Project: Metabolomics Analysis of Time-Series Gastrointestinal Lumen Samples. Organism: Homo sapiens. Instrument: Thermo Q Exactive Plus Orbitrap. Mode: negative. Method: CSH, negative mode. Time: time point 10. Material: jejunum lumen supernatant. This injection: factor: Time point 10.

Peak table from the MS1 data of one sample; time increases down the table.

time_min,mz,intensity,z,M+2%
3.77,391.272,1.2e5,-,-
3.78,357.300,1.2e6,1,-
3.78,496.345,9.9e5,1,-
3.78,475.300,9.7e5,1,-
3.78,757.654,8.8e5,1,-
3.78,347.271,8.6e5,1,-
3.78,715.607,7.8e5,1,-
3.78,212.134,5.5e5,-,-
3.78,449.329,5.4e5,-,-
3.78,727.581,4.2e5,-,-
3.78,461.284,4.2e5,-,-
3.78,610.431,3.3e5,-,-
3.78,395.276,2.4e5,-,-
3.78,685.616,1.2e5,-,-
3.79,369.252,7.7e5,1,28
3.79,770.504,3.8e5,-,-
3.80,373.312,2.2e5,-,-
3.82,791.530,3.1e5,1,-
3.82,114.935,1.3e5,-,-
3.82,212.020,1.1e6,-,-
3.82,421.308,9.0e5,-,-
3.82,212.927,3.0e5,-,-
3.82,431.336,3.0e5,-,-
3.82,423.305,2.7e5,-,-
3.82,433.297,1.6e5,-,-
3.82,435.294,1.3e5,-,-
3.83,508.347,1.3e5,-,-
3.84,624.409,1.5e5,-,-
3.85,607.420,3.9e5,1,-
3.85,764.549,2.9e5,1,-
3.85,394.261,1.8e5,-,-
3.85,694.541,1.5e5,-,-
3.85,417.321,1.3e5,-,-
3.85,796.510,4.2e5,1,-
3.85,441.279,1.7e5,-,-
3.85,178.626,1.3e5,-,-
3.85,121.028,1.2e5,-,-
3.86,742.529,5.7e5,-,-
3.86,445.220,2.7e5,-,-
3.86,631.492,2.6e5,-,-
3.86,116.927,1.4e5,-,-
3.86,447.217,1.3e5,-,-
3.86,316.103,1.2e5,-,-
3.86,878.512,1.1e5,-,-
3.87,633.507,1.8e5,1,-
3.87,491.358,9.1e5,1,6
3.87,449.311,6.0e5,1,-
3.87,378.275,2.5e5,-,-
3.88,464.329,5.8e5,-,-
3.88,210.930,5.4e5,-,-
3.88,288.908,3.3e5,-,-
3.88,507.373,2.1e5,1,-
3.88,212.096,2.0e5,-,-
3.88,298.129,2.0e5,-,-
3.88,304.213,1.6e5,-,-
3.88,344.134,1.4e5,-,-
3.88,157.085,1.2e5,-,-
3.89,433.334,4.5e5,1,-
3.89,213.020,1.5e5,-,-
3.90,609.391,8.5e5,1,31
3.90,633.435,3.7e5,1,-
3.90,559.471,1.9e5,1,-
3.90,744.523,1.7e5,-,-
3.90,335.076,1.4e5,-,-
3.90,414.886,1.3e5,-,-
3.90,287.910,1.2e5,-,-
3.91,209.933,1.1e5,-,-
3.92,139.005,4.0e5,-,-
3.92,212.048,1.7e5,-,-
3.92,137.026,1.4e5,-,-
3.92,743.529,1.3e5,-,-
3.92,334.106,1.1e5,-,-
3.93,764.548,4.6e5,1,-
3.93,822.525,2.1e5,1,-
3.93,212.099,2.3e5,-,-
3.95,714.567,1.8e5,-,-
3.95,374.893,1.4e5,-,-
3.95,426.932,1.1e5,-,-
3.96,336.963,1.2e5,-,-
3.97,212.133,1.1e6,-,-
3.97,796.524,2.2e5,-,-
3.97,116.971,2.0e5,-,-
3.97,291.007,1.5e5,-,-
3.97,913.582,3.9e5,1,-
3.97,137.026,1.9e5,-,-
3.97,268.900,1.1e5,-,-
3.98,212.020,9.5e5,-,-
3.99,299.005,1.6e5,-,-
3.99,212.103,1.5e5,-,-
4.00,951.573,1.0e6,1,56
4.00,771.517,2.9e5,-,-
4.00,772.520,2.6e5,-,-
4.00,344.929,1.2e5,-,-
4.00,212.014,1.1e6,-,-
4.02,720.522,4.8e5,1,9
4.03,745.501,1.2e6,1,14
4.03,599.407,3.9e5,1,31
4.03,623.449,2.6e5,1,-
4.03,442.396,1.6e5,-,-
4.03,461.362,1.3e5,-,-
4.03,214.064,1.3e5,-,-
4.04,409.367,1.2e5,-,-
4.04,714.566,2.5e5,1,-
4.04,240.944,1.2e5,-,-
4.04,780.528,1.1e5,-,-
4.05,127.000,7.0e5,-,-
4.05,508.348,1.2e5,-,-
4.05,214.065,1.2e5,-,-
4.06,857.515,2.2e5,-,-
4.06,445.352,2.1e5,-,-
4.06,394.261,1.7e5,-,-
4.06,763.553,1.2e5,-,-
4.06,276.942,1.1e5,-,-
4.06,425.362,1.1e5,-,-
4.07,638.425,5.6e5,1,-
4.07,575.430,4.0e5,1,-
4.07,767.529,3.3e5,1,-
4.07,210.058,2.3e5,-,-
4.07,492.360,2.2e5,-,-
4.07,450.313,1.3e5,-,-
4.07,226.090,1.3e5,-,-
4.07,649.431,1.2e5,-,-
4.07,116.927,1.4e5,-,-
4.07,517.399,1.3e5,-,-
4.08,137.026,2.0e5,-,-
4.08,499.275,1.3e5,-,-
4.09,407.313,3.6e5,-,-
4.09,421.298,3.7e5,1,63
4.10,690.505,2.4e5,1,-
4.11,242.984,1.1e5,-,-
4.11,148.112,1.6e5,-,-
4.13,833.517,2.9e5,1,-
4.14,793.545,1.6e5,-,-
4.14,358.994,1.2e5,-,-
4.14,116.971,1.5e5,-,-
4.15,297.996,1.5e5,-,-
4.15,358.945,1.2e5,-,-
4.15,212.096,2.1e5,-,-
4.17,212.127,1.2e6,-,-
4.17,212.047,1.8e5,-,-
4.19,696.555,4.0e5,1,-
4.19,137.026,1.5e5,-,-
4.20,867.961,1.8e5,2,-
4.21,212.099,1.9e5,-,-
4.21,767.530,4.9e5,1,-
4.22,828.560,4.3e5,1,-
4.24,613.422,1.2e6,1,32
4.24,742.538,5.3e5,1,-
4.24,637.467,5.0e5,1,7
4.24,375.325,1.7e5,1,-
4.24,623.451,1.1e5,-,-
4.24,515.409,1.1e5,-,-
4.25,744.521,2.1e5,1,-
4.25,416.308,1.3e5,-,-
4.26,213.089,1.4e5,-,-
4.26,137.026,1.6e5,-,-
4.27,212.133,1.1e6,-,-
4.27,336.909,1.1e5,-,-
4.28,212.020,1.1e6,-,-
4.28,176.948,4.0e5,-,-
4.30,449.311,5.9e5,-,-
4.30,199.169,4.6e5,-,-
4.30,439.282,4.5e5,1,49
4.30,473.383,1.6e5,-,-
4.30,403.305,1.6e5,-,-
4.30,370.243,1.5e5,-,-
4.30,449.339,1.3e5,-,-
4.30,382.914,1.1e5,-,-
4.31,212.015,1.1e6,-,-
4.31,491.352,1.1e6,1,33
4.31,559.401,3.0e5,-,-
4.31,135.034,2.7e5,-,-
4.31,137.026,1.8e5,-,-
4.31,393.294,1.7e5,-,-
4.31,501.378,1.6e5,-,-
4.31,316.103,1.3e5,-,-
4.31,409.310,1.2e5,-,-
4.32,127.000,8.4e5,-,-
4.32,721.501,2.4e5,1,-
4.32,507.373,2.0e5,1,-
4.32,545.385,1.7e5,-,-
4.32,344.134,1.5e5,-,-
4.32,118.028,1.4e5,-,-
4.32,484.329,1.1e5,-,-
4.32,139.005,4.5e5,-,-
4.32,469.264,2.5e5,-,-
4.32,393.283,1.9e5,-,-
4.32,298.129,1.8e5,-,-
4.32,450.313,1.7e5,-,-
4.32,220.019,1.7e5,-,-
4.32,230.048,1.3e5,-,-
4.32,418.912,1.3e5,-,-
4.32,465.324,1.2e5,-,-
4.32,387.024,1.2e5,-,-
4.32,294.178,1.2e5,-,-
4.34,227.201,1.2e5,-,-
4.35,768.553,1.3e5,-,-
4.35,156.996,1.1e5,-,-
4.35,446.375,1.1e5,-,-
4.35,381.372,3.6e5,1,-
